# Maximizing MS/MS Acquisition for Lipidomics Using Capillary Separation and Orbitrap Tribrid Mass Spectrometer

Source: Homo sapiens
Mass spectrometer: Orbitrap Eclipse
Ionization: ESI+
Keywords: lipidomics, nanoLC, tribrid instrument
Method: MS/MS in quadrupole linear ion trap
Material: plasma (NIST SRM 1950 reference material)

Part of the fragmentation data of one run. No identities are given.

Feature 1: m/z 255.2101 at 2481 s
(56.9411,680)
(69.0021,500)
(109.0780,563)
(114.0730,487)
(142.0380,436)
(145.0620,447)
(159.0840,669)
(173.0440,999)
(199.1230,962)
(213.0871,371)

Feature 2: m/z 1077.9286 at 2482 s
(86.0770,115)
(87.0350,30)
(99.0100,16)
(125.0210,95)
(184.0981,999)
(185.0500,172)
(186.0981,92)
(613.3561,25)
(695.5360,20)
(795.6940,20)

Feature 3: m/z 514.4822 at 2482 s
(88.1031,999)
(100.0800,104)
(356.6810,304)
(384.7881,356)
(398.4210,52)
(398.8630,93)
(399.8030,83)
(426.6790,58)
(430.7461,45)
(458.4390,95)

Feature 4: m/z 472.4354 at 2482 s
(71.0071,244)
(88.1011,567)
(102.1070,999)
(231.1900,700)
(356.3900,390)
(356.8351,697)
(374.9881,237)
(384.7390,297)
(385.1391,191)
(454.0580,277)

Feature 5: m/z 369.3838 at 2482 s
(83.8730,427)
(93.8720,206)
(95.8620,999)
(96.8860,146)
(97.9220,396)
(106.1060,121)
(107.8780,346)
(112.1260,146)
(122.0670,282)
(313.3880,121)

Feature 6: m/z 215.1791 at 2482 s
(81.0090,490)
(95.0831,439)
(105.0680,511)
(107.0690,503)
(119.0871,449)
(121.0611,523)
(131.0970,391)
(133.0690,778)
(145.0410,577)
(159.0770,999)

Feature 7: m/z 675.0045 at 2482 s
(81.0490,263)
(381.9900,621)
(396.8970,276)
(423.7070,725)
(465.8270,782)
(480.9050,319)
(507.9230,999)
(522.8870,429)
(523.2040,212)
(550.0131,970)

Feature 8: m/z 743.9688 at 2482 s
(184.1100,999)
(427.8350,105)
(455.8661,117)
(470.8700,151)
(497.7890,267)
(498.1190,97)
(512.8691,218)
(526.8470,119)
(539.9260,378)
(621.9031,360)

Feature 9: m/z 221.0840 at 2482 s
(57.0520,52)
(73.0260,194)
(75.0270,79)
(91.0690,196)
(93.0170,104)
(121.1180,47)
(123.1490,45)
(148.9821,999)
(177.0100,51)
(209.0780,99)

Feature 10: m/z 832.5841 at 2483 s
(85.9871,122)
(146.9171,88)
(184.0220,999)
(238.9051,73)
(284.9180,55)
(298.9201,81)
(354.9951,258)
(627.3751,65)
(649.5681,415)
(773.5450,272)

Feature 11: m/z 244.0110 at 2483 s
(54.9081,504)
(83.0151,527)
(98.9770,386)
(105.0781,614)
(119.1010,999)
(133.1650,974)
(144.9590,390)
(147.0750,527)
(160.9980,631)
(163.0340,564)

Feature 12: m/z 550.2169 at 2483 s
(225.0850,64)
(239.1460,76)
(240.1280,58)
(356.7700,332)
(383.7950,73)
(384.7300,999)
(426.8470,661)
(468.8380,325)
(497.2631,57)
(510.9060,113)

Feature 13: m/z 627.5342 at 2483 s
(67.0261,235)
(69.0210,192)
(83.0760,187)
(95.0950,489)
(105.0270,196)
(109.1050,392)
(119.1181,233)
(149.0480,180)
(203.0990,296)
(341.3420,999)

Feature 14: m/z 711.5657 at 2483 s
(83.0790,45)
(94.9050,51)
(136.9931,38)
(165.1320,40)
(272.2910,43)
(343.0861,328)
(380.9130,56)
(422.8810,101)
(507.2030,49)
(570.6810,999)

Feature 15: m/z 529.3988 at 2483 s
(86.0450,79)
(103.0690,34)
(104.0910,696)
(105.0470,163)
(127.0580,69)
(184.0381,999)
(184.9480,324)
(369.2130,331)
(512.2140,153)
(513.4980,48)

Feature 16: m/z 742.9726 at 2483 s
(184.0800,678)
(411.7970,296)
(426.8020,265)
(453.7780,424)
(468.9700,189)
(495.8470,386)
(510.8800,999)
(537.9870,790)
(577.8151,209)
(619.9720,957)

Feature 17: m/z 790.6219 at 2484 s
(87.0570,30)
(104.1401,17)
(109.0781,14)
(124.9651,13)
(184.0161,999)
(185.0170,334)
(186.0831,103)
(186.9851,17)
(188.1481,21)
(731.6000,29)

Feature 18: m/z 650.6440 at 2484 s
(184.0301,223)
(252.1021,195)
(282.2200,320)
(382.7461,244)
(424.7241,222)
(466.8350,512)
(508.8670,323)
(523.8040,218)
(550.9450,999)
(582.9380,339)

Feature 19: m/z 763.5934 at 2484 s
(86.0060,30)
(88.1190,19)
(91.0220,27)
(184.0880,999)
(185.0681,257)
(186.0291,200)
(228.0951,24)
(286.1350,19)
(386.0340,19)
(695.5190,85)

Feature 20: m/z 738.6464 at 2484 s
(86.0230,61)
(95.1070,42)
(184.0560,999)
(185.0560,236)
(186.0150,95)
(467.2751,41)
(495.4700,53)
(535.9600,39)
(599.6011,147)
(617.9180,61)

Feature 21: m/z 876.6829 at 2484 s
(80.9900,67)
(95.1100,75)
(135.0790,65)
(184.0280,999)
(576.6360,106)
(577.6331,232)
(578.5380,143)
(579.5480,136)
(602.6290,94)
(603.5780,238)

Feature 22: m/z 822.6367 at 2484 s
(94.9950,43)
(183.9890,999)
(369.1891,36)
(523.6100,53)
(548.3801,38)
(549.3970,56)
(550.3920,56)
(551.5010,72)
(576.4750,48)
(577.5700,118)

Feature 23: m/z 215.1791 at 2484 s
(88.0181,999)
(120.1521,408)
(133.0721,501)
(133.9760,514)
(146.1370,782)
(160.0591,770)
(170.0360,668)
(181.1450,499)
(187.9980,968)
(198.1201,594)

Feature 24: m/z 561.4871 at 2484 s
(67.0000,387)
(69.0720,398)
(81.0070,863)
(94.9830,999)
(97.0960,286)
(109.0770,576)
(121.1040,256)
(123.1411,417)
(225.2050,282)
(263.2101,367)

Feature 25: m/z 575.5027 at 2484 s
(66.9440,515)
(69.0070,331)
(70.9570,542)
(81.0511,999)
(83.0510,571)
(95.0410,995)
(97.0280,280)
(109.0910,834)
(121.1311,323)
(123.0380,456)

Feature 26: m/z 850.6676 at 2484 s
(183.9481,999)
(296.9771,52)
(311.0591,211)
(326.9670,56)
(551.5801,129)
(563.4200,63)
(575.4960,53)
(576.5001,56)
(577.4221,90)
(773.5441,60)

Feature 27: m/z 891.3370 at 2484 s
(109.0870,395)
(183.9051,446)
(314.1680,999)
(354.8541,715)
(589.4040,493)
(606.2810,378)
(609.5231,755)
(611.4990,564)
(747.5940,639)
(849.3160,515)

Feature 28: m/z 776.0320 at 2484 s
(102.0831,965)
(384.7470,460)
(426.8470,461)
(468.8781,627)
(510.8921,999)
(514.9140,512)
(542.9070,561)
(578.9901,508)
(606.0051,364)
(715.9691,540)

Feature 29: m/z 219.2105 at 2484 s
(76.9910,163)
(79.0940,29)
(95.0611,999)
(105.0051,166)
(107.0910,70)
(121.1230,40)
(135.1011,31)
(140.9641,318)
(163.0810,26)
(177.0441,40)

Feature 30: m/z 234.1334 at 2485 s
(54.9630,167)
(56.9330,137)
(83.0560,199)
(95.1151,165)
(110.9820,605)
(129.0320,174)
(155.0090,963)
(172.9960,991)
(199.1360,166)
(217.0970,999)

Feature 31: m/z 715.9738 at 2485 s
(355.8670,388)
(383.7031,999)
(425.8230,872)
(440.8110,385)
(467.7640,769)
(509.9471,944)
(513.7960,483)
(541.9310,429)
(577.9771,717)
(605.0220,738)

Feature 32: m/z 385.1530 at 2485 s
(72.9940,248)
(91.0690,216)
(223.0540,273)
(225.0211,582)
(227.0100,999)
(239.1050,262)
(240.9980,361)
(297.0880,214)
(301.0000,232)
(358.6570,494)

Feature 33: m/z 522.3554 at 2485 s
(83.0540,70)
(95.0700,35)
(102.0851,41)
(122.9540,56)
(183.8190,88)
(184.1710,999)
(300.3410,48)
(450.8300,89)
(474.6640,38)
(504.4110,171)

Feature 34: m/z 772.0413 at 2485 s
(184.0040,999)
(225.0750,643)
(239.0520,563)
(423.8020,760)
(465.9690,540)
(480.8990,626)
(507.8951,841)
(539.8350,517)
(575.8760,815)
(713.2621,494)

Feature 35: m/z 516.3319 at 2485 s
(73.9031,36)
(87.9691,122)
(102.0950,999)
(119.0910,295)
(135.0770,124)
(281.2690,47)
(327.2890,124)
(355.1890,172)
(404.3330,42)
(415.2401,50)

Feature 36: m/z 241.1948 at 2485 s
(56.9830,999)
(68.9780,554)
(81.0720,394)
(83.0730,674)
(95.1051,527)
(97.0740,577)
(105.0221,526)
(109.0670,449)
(147.0421,467)
(222.9850,713)

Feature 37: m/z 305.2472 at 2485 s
(55.0080,59)
(70.9780,84)
(72.9631,102)
(99.0181,999)
(107.0191,61)
(110.0250,75)
(113.0631,63)
(162.0441,63)
(236.2280,73)
(269.9221,71)

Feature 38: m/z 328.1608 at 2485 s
(57.0000,133)
(73.0340,155)
(97.0570,49)
(98.9820,169)
(201.2530,57)
(221.0650,746)
(224.9951,257)
(227.0670,60)
(233.8601,74)
(239.1110,999)

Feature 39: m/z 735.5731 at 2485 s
(86.0460,16)
(147.1490,16)
(183.7860,22)
(184.1560,999)
(185.0180,146)
(367.2210,265)
(571.1780,16)
(594.5521,20)
(611.4570,12)
(735.5800,80)

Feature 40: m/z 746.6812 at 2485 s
(73.9560,999)
(74.9661,130)
(85.9920,42)
(95.1020,48)
(146.9470,39)
(184.0560,601)
(185.0171,100)
(370.2550,40)
(385.2470,266)
(624.7130,59)

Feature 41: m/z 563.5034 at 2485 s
(68.9820,428)
(71.0011,414)
(81.0600,719)
(83.0010,584)
(85.1180,504)
(95.0610,999)
(96.0530,251)
(97.1231,719)
(121.0041,849)
(135.0860,264)

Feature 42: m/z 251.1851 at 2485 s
(56.9751,530)
(59.0181,812)
(149.0260,215)
(192.0250,141)
(196.1390,508)
(207.1550,148)
(210.1810,127)
(224.0110,314)
(234.1561,644)
(235.1110,999)

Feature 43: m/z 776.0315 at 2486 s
(358.7541,353)
(386.8350,443)
(428.7940,686)
(471.0200,457)
(512.8500,999)
(516.8201,612)
(544.9360,370)
(580.9440,807)
(593.8340,341)
(718.0441,474)

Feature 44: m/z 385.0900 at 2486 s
(72.9491,149)
(99.0820,141)
(148.9841,166)
(166.9570,113)
(221.1151,315)
(225.0580,705)
(227.0600,128)
(239.0260,311)
(299.0510,219)
(356.7501,999)

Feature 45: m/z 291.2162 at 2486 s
(56.9460,969)
(58.9930,401)
(81.0610,253)
(105.1090,310)
(120.9591,999)
(123.0840,258)
(163.0650,255)
(197.0660,844)
(231.1421,221)
(273.2730,480)

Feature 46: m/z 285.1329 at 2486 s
(54.9630,346)
(56.9760,378)
(81.0280,286)
(88.0240,550)
(98.9820,883)
(134.9980,307)
(142.0341,869)
(143.0571,635)
(144.1470,999)
(161.0180,352)

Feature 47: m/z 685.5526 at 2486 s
(149.1490,54)
(224.9970,71)
(239.0280,93)
(355.0431,78)
(355.9840,94)
(359.0161,198)
(359.9660,171)
(429.0760,93)
(430.1891,168)
(570.6370,999)

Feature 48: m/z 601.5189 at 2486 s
(67.0010,420)
(68.9960,392)
(81.0900,861)
(83.0701,379)
(95.1080,999)
(97.0370,333)
(121.0871,454)
(123.0601,279)
(265.1590,273)
(412.6740,475)

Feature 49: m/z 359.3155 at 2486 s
(54.9270,65)
(56.9071,57)
(81.0510,56)
(99.0130,999)
(99.9881,404)
(177.0731,44)
(226.0380,55)
(269.1771,55)
(270.1681,182)
(340.9710,54)

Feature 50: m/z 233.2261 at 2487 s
(44.9390,130)
(54.9210,117)
(56.9660,114)
(83.0590,123)
(89.0280,124)
(111.0950,657)
(155.0371,694)
(173.0610,747)
(199.1730,136)
(217.1060,999)

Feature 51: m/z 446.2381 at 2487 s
(56.9120,167)
(71.0700,224)
(85.0581,250)
(91.0940,167)
(99.0920,168)
(149.0161,999)
(166.9771,177)
(343.0110,129)
(358.9750,146)
(360.9440,505)

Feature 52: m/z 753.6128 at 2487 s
(85.9670,22)
(87.1120,15)
(125.0260,13)
(184.1390,999)
(185.0771,297)
(186.1130,122)
(570.5751,115)

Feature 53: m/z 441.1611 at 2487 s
(99.0161,999)
(109.1330,53)
(159.0200,126)
(181.0010,75)
(352.0650,306)
(356.6750,209)
(370.9501,103)
(381.2191,106)
(398.7130,97)
(399.1250,62)

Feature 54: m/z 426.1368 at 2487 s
(95.0991,52)
(101.0190,176)
(132.9971,58)
(184.0611,56)
(202.1050,97)
(228.9301,201)
(271.1270,146)
(355.7751,999)
(370.3061,51)
(383.9470,80)

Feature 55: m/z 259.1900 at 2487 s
(56.9531,327)
(95.0640,400)
(105.1100,553)
(107.0290,316)
(109.0960,330)
(119.0981,560)
(133.0810,902)
(147.0730,999)
(161.0800,442)
(175.0930,388)

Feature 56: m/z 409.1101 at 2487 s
(101.0680,143)
(111.0130,146)
(123.0940,148)
(228.9541,999)
(270.9850,907)
(321.2521,161)
(352.6640,243)
(356.9310,288)
(380.7151,156)
(381.1230,217)

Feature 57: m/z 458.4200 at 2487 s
(84.9300,224)
(88.1160,738)
(102.0721,238)
(109.1121,601)
(152.8711,401)
(180.9761,818)
(184.9180,241)
(199.0941,723)
(249.9821,256)
(308.2300,999)

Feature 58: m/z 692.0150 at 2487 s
(95.1061,57)
(135.0831,99)
(147.0851,124)
(149.0880,55)
(161.0650,133)
(175.1301,73)
(203.1691,51)
(243.1351,58)
(369.3280,646)
(370.3510,999)

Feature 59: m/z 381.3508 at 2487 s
(56.9730,409)
(66.9070,381)
(68.9731,773)
(81.0700,804)
(83.0760,796)
(95.0891,999)
(97.0330,646)
(109.0981,717)
(121.1040,642)
(135.1290,451)

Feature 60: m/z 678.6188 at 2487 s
(358.6600,346)
(381.3260,757)
(386.7701,853)
(402.0591,327)
(428.6570,376)
(444.0150,289)
(470.8741,660)
(512.9080,794)
(527.9280,533)
(554.9530,999)

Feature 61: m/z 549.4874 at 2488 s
(68.9940,71)
(71.0281,81)
(83.0090,112)
(97.1110,88)
(109.1050,73)
(121.0650,65)
(123.0980,63)
(135.0870,94)
(237.2501,92)
(549.4901,999)

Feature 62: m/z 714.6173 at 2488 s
(369.3690,999)
(383.7990,405)
(425.8170,374)
(440.7450,293)
(467.8650,339)
(509.8640,406)
(514.0010,283)
(551.5580,290)
(578.0341,492)
(605.1091,279)

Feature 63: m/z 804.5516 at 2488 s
(86.0660,173)
(90.0690,64)
(132.1171,98)
(146.9301,144)
(184.0531,375)
(495.2800,56)
(551.3290,56)
(607.2630,79)
(621.5230,999)
(745.6121,383)

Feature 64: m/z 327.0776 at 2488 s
(73.0251,51)
(91.0040,108)
(99.0050,246)
(153.1350,43)
(221.0650,739)
(225.0701,351)
(227.1790,45)
(233.9790,95)
(238.2270,59)
(239.0090,999)

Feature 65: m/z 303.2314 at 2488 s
(80.9810,248)
(95.0830,261)
(99.0400,999)
(100.0070,598)
(107.0010,228)
(123.0631,217)
(135.0640,405)
(149.0100,233)
(163.0270,268)
(243.1320,213)

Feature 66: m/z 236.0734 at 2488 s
(55.9170,165)
(57.0171,520)
(58.0000,228)
(95.0410,585)
(104.0990,189)
(133.0291,145)
(141.0370,527)
(179.0871,235)
(180.0750,423)
(219.0771,999)

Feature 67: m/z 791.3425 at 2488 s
(86.0511,52)
(120.0600,55)
(121.1150,77)
(184.0640,999)
(264.2281,60)
(314.2990,214)
(315.3340,400)
(519.3051,73)
(651.6600,82)
(775.3720,85)

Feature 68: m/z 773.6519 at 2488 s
(86.0300,52)
(183.9821,999)
(184.9700,74)
(424.6820,50)
(466.8491,81)
(508.8611,120)
(512.8071,76)
(576.9551,46)
(603.9700,45)
(714.0391,49)

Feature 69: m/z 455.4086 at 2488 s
(71.0540,182)
(148.9651,167)
(167.2030,143)
(213.2460,204)
(230.8510,218)
(231.1650,999)
(355.7770,141)
(357.6690,278)
(358.1290,137)
(437.2891,186)

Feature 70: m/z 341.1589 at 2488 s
(54.9610,173)
(56.9700,144)
(72.9351,673)
(80.9500,47)
(85.1151,61)
(91.0760,552)
(95.0281,53)
(99.0461,999)
(225.0870,38)
(324.8200,215)

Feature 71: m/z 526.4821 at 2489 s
(89.0830,183)
(100.1350,999)
(102.0260,236)
(133.1560,157)
(385.1830,99)
(399.9460,106)
(400.6770,193)
(442.8110,104)
(473.3500,144)
(476.3321,293)

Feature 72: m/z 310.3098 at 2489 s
(56.9481,295)
(58.9100,583)
(59.8960,142)
(69.0090,271)
(71.0291,140)
(95.0421,114)
(97.0441,298)
(101.0250,999)
(122.9740,195)
(265.1620,201)

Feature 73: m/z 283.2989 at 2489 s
(56.9731,20)
(69.0400,13)
(88.0561,356)
(142.0880,999)

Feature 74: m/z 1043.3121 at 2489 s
(384.7550,412)
(399.6950,227)
(426.6501,700)
(441.8620,139)
(467.8581,170)
(468.8820,776)
(483.7050,145)
(510.9370,532)
(525.8040,544)
(552.9321,999)

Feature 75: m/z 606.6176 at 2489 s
(71.0410,273)
(80.9700,323)
(85.0890,288)
(95.1000,259)
(97.0011,590)
(219.2470,537)
(237.2110,606)
(299.2420,999)
(300.2790,493)
(571.5400,920)

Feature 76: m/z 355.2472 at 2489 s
(57.0180,477)
(73.0230,883)
(74.0141,283)
(91.0020,719)
(92.0940,224)
(249.1840,292)
(269.9010,250)
(284.7250,197)
(285.1801,233)
(286.0740,999)

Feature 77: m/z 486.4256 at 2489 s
(59.0001,48)
(59.9160,999)
(88.1070,131)
(100.9980,41)
(122.9700,52)
(129.0901,42)
(203.1000,40)
(358.6901,89)
(379.0191,49)
(426.1801,42)

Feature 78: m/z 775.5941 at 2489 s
(86.0860,156)
(146.9220,348)
(184.0831,576)
(314.3590,615)
(315.2931,999)
(510.9560,232)
(570.5391,279)
(592.5840,622)
(716.0320,142)
(716.6000,346)

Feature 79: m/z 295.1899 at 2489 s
(56.9170,117)
(73.0340,232)
(91.0591,219)
(137.0780,21)
(221.0890,57)
(225.0480,999)
(227.0430,154)
(229.0650,24)
(249.1830,32)
(277.2530,35)

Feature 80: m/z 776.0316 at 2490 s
(429.7930,435)
(471.7030,700)
(512.9020,574)
(513.7930,999)
(517.7420,575)
(528.8071,431)
(545.7861,661)
(581.8610,551)
(609.0070,583)
(718.8200,462)

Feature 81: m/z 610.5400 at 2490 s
(72.9900,51)
(221.0630,54)
(285.0720,125)
(299.0250,62)
(313.2140,62)
(337.2360,59)
(339.2121,82)
(355.0670,469)
(575.5540,201)
(610.5400,999)

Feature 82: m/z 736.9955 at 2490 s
(384.7950,729)
(426.7501,261)
(468.6811,437)
(483.8221,311)
(510.9061,544)
(526.0590,231)
(552.8011,416)
(619.8340,484)
(658.8591,999)
(718.7150,383)

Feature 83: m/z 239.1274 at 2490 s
(44.9120,403)
(56.9691,593)
(72.9400,331)
(81.0950,168)
(91.0441,759)
(104.9850,509)
(109.0700,217)
(123.0340,203)
(197.2020,182)
(221.1420,999)

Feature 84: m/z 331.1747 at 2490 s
(56.9320,118)
(81.0690,78)
(85.0610,69)
(91.0170,79)
(99.0010,999)
(107.9910,95)
(175.0540,81)
(228.8941,72)
(271.0500,179)
(313.3050,108)

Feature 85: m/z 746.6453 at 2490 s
(74.0301,999)
(86.0491,28)
(184.0370,859)
(185.0641,36)
(286.2580,47)
(369.4150,27)
(540.8530,15)
(541.8561,15)
(605.4580,26)
(622.5750,41)

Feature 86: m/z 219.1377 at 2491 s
(44.9230,72)
(84.1130,55)
(100.0350,999)
(101.0040,60)
(111.0770,100)
(112.0171,128)
(155.0640,71)
(156.0721,258)
(174.0360,128)
(200.0420,49)

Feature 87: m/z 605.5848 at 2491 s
(81.0850,179)
(83.0650,188)
(84.9660,95)
(95.0150,169)
(97.0560,124)
(109.1341,121)
(299.2730,999)
(346.3051,919)
(346.7310,72)
(570.6160,955)

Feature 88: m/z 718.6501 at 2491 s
(184.0440,999)
(351.2151,159)
(430.8071,127)
(443.9060,96)
(486.9250,129)
(487.8291,134)
(514.6931,174)
(525.6930,238)
(546.9810,135)
(595.4270,113)

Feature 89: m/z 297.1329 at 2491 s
(54.9621,224)
(69.0130,138)
(72.9820,217)
(81.0691,141)
(83.0660,123)
(91.0610,195)
(225.1000,346)
(227.0240,999)
(229.1290,135)
(283.0080,181)

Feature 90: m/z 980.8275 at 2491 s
(95.0350,153)
(285.1170,87)
(344.7380,99)
(456.7920,85)
(539.7190,145)
(575.6160,93)
(647.5580,106)
(759.7150,191)
(906.1170,95)
(980.8260,999)

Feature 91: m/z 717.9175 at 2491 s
(184.0830,363)
(386.7550,995)
(428.7640,927)
(429.1431,381)
(470.9531,950)
(485.8160,734)
(512.8901,999)
(523.8550,440)
(580.7340,406)
(607.9600,629)

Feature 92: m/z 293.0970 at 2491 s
(56.9860,124)
(58.9721,98)
(83.0411,68)
(95.0390,67)
(101.0470,833)
(109.0871,97)
(123.1230,999)
(149.0720,270)
(197.0731,144)
(275.3151,68)

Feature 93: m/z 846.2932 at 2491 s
(221.0980,401)
(224.9331,372)
(239.0670,496)
(313.3190,285)
(523.4971,311)
(547.4980,374)
(549.5480,916)
(551.5671,473)
(573.5060,999)
(575.5820,435)

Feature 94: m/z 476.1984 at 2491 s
(142.0660,999)
(202.1251,528)
(223.0980,388)
(227.0151,404)
(228.0270,394)
(240.8690,468)
(241.1820,380)
(284.7100,455)
(302.0961,380)
(372.2081,636)

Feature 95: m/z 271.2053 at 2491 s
(55.0670,581)
(57.0290,725)
(88.0710,422)
(95.0780,551)
(129.9591,368)
(135.1110,306)
(142.0360,999)
(189.1900,338)
(215.1620,311)
(229.1140,521)

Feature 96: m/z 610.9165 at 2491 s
(72.9570,125)
(221.1020,160)
(239.2110,148)
(299.1600,168)
(300.0161,157)
(355.0000,799)
(356.0740,999)
(426.7080,119)
(468.9090,149)
(514.5970,130)

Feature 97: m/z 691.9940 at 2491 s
(95.0161,73)
(109.1350,75)
(135.0850,110)
(147.1520,162)
(149.1460,72)
(161.0760,191)
(175.1770,84)
(369.3520,767)
(370.3980,999)
(549.9321,91)

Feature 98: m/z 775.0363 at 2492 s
(102.1391,688)
(314.3581,645)
(315.3680,999)
(425.8110,217)
(467.9410,279)
(509.8040,449)
(513.9451,220)
(541.8690,249)
(577.9280,225)
(714.9980,285)

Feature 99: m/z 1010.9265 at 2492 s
(86.0010,224)
(97.1310,215)
(109.0381,171)
(135.1470,265)
(189.0590,198)
(321.0930,211)
(369.3291,999)
(788.8270,162)
(813.1450,161)
(896.9150,165)

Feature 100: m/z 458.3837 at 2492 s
(88.0420,205)
(109.0600,148)
(127.0900,999)
(153.1640,300)
(181.0341,500)
(198.9651,301)
(202.2130,153)
(203.0410,295)
(308.3760,721)
(440.2010,116)

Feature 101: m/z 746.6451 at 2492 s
(73.9620,593)
(75.0460,66)
(86.0580,83)
(184.0320,999)
(185.0141,110)
(186.1450,88)
(370.3030,56)
(385.2200,104)
(450.2371,54)
(624.4930,127)

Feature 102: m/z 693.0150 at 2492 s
(109.1291,55)
(135.0550,104)
(147.1290,105)
(149.0930,55)
(161.0831,98)
(175.1780,64)
(189.1570,49)
(215.2520,47)
(243.1430,79)
(369.4410,999)

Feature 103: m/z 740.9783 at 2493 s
(184.1201,999)
(185.1140,369)
(451.8191,187)
(466.8071,183)
(467.4870,250)
(494.0050,392)
(508.9881,394)
(535.9440,585)
(551.7411,196)
(617.8701,578)

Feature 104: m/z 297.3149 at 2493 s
(54.9010,351)
(56.9640,302)
(69.1000,246)
(73.0270,265)
(81.0871,267)
(91.0650,187)
(97.0880,188)
(225.0340,489)
(227.0170,999)
(280.9530,239)

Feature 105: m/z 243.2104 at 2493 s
(54.9001,942)
(57.0410,655)
(95.1160,591)
(105.0171,562)
(112.9761,471)
(120.9921,551)
(133.1001,717)
(147.0530,999)
(161.0530,771)
(187.0981,464)

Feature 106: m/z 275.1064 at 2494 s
(56.9670,174)
(105.1050,999)
(107.0680,173)
(121.0840,135)
(123.0840,225)
(149.1631,169)
(187.0650,139)
(196.8910,428)
(219.1541,144)
(257.1500,421)

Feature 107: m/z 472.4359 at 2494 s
(73.9671,215)
(96.8530,157)
(102.1340,882)
(133.0851,156)
(231.0780,999)
(258.1720,157)
(326.3871,180)
(356.9160,500)
(434.8150,197)
(454.1020,155)

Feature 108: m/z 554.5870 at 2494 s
(202.0461,160)
(229.2710,152)
(257.2740,328)
(285.3021,417)
(386.1470,171)
(386.9701,454)
(396.8060,215)
(428.7400,999)
(470.8551,578)
(512.8730,268)

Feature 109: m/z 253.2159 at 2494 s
(56.9751,980)
(81.0201,437)
(95.0260,613)
(98.9990,735)
(109.0950,487)
(123.0031,466)
(141.0320,767)
(151.0080,536)
(196.9670,999)
(228.9200,756)

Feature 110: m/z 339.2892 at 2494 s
(56.9881,999)
(69.0370,689)
(71.0450,455)
(81.0591,437)
(95.0080,494)
(97.0980,939)
(98.0500,372)
(111.0670,454)
(283.1060,598)
(304.2740,539)

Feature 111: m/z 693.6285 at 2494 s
(370.3430,715)
(371.4240,999)
(372.1390,196)
(383.8820,178)
(467.7511,240)
(482.7420,215)
(509.9110,439)
(524.8901,362)
(551.9940,843)
(583.9470,194)

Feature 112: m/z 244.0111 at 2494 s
(54.9431,944)
(72.9670,268)
(83.0101,999)
(112.0420,72)
(130.1380,59)
(141.0950,57)
(159.9770,226)
(187.9930,69)
(215.9940,115)
(226.0310,56)

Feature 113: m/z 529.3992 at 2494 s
(60.0820,19)
(85.0870,25)
(102.1070,238)
(104.0721,751)
(184.0280,999)
(258.0110,19)
(346.2020,35)
(458.2671,16)
(511.4390,205)
(511.9080,15)

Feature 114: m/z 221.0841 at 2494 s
(56.9781,54)
(73.0500,187)
(91.0591,192)
(92.9650,94)
(107.0640,50)
(109.1411,49)
(121.0800,59)
(148.9160,999)
(176.9210,46)
(209.0300,98)

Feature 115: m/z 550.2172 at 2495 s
(223.0470,52)
(239.0891,62)
(240.1221,55)
(240.9930,81)
(356.7470,309)
(384.7540,999)
(426.7491,608)
(440.8850,44)
(468.8690,335)
(511.0160,158)

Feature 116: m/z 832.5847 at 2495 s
(95.0461,49)
(146.9210,205)
(184.1210,892)
(299.1680,113)
(354.9320,84)
(355.2350,82)
(429.1120,60)
(627.4650,142)
(649.5870,999)
(773.6561,360)

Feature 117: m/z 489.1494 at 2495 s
(74.0451,138)
(104.9831,999)
(110.9440,145)
(123.0831,682)
(328.3950,135)
(393.2100,240)
(400.9310,414)
(411.0710,497)
(418.8040,377)
(419.2501,316)

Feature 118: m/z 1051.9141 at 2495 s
(124.9480,64)
(184.1091,999)
(185.1001,134)
(186.0531,49)
(264.2780,31)
(586.8770,36)
(590.9000,40)
(799.8411,55)
(843.1800,29)
(893.1970,43)
